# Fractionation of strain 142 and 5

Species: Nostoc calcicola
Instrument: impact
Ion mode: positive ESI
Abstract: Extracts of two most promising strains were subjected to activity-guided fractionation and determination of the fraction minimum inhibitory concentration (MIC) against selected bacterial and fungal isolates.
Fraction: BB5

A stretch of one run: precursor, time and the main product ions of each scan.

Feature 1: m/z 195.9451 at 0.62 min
100.915	11
105.917	5
107.012	13
113.964	4
116.910	4
118.926	100
119.925	7
120.923	5
133.949	11
134.920	5
134.952	5
135.048	6
135.929	6
151.000	8
162.926	4
166.996	8

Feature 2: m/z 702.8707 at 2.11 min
158.965	8
226.954	100
294.941	14
362.929	49
430.918	28

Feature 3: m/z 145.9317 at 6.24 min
98.970	8
102.930	5
103.055	15
105.980	10
114.988	10
116.910	48
118.908	4
123.991	5
131.050	9
132.951	5
134.921	100
135.921	4

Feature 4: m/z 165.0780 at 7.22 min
97.970	4
103.054	5
104.987	5
105.982	30
106.980	11
114.988	31
115.984	5
116.911	13
120.082	5
123.004	6
123.992	15
132.963	9
134.922	36
134.958	100
144.990	5
149.944	20
150.954	13
153.961	5

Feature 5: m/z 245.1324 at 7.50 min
120.083	12
123.007	10
149.946	6
153.895	15
154.076	6
166.925	11
166.998	29
168.920	100
168.992	7
186.930	12

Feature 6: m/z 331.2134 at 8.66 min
218.958	9
253.928	5
329.198	17
331.214	100

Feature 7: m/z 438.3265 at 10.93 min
298.203	13
299.212	2
313.008	2
338.236	33
339.239	5
438.326	100

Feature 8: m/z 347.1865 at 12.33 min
261.150	37
347.185	100

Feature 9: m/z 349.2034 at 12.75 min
221.115	3
225.111	12
251.125	3
255.920	3
273.928	4
347.192	6
349.203	100

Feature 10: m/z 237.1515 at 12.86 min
109.066	15
174.954	5
237.152	100

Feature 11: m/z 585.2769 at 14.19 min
133.091	2
567.265	2
585.277	100

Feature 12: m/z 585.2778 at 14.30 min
277.141	3
331.192	25
332.194	5
585.276	100
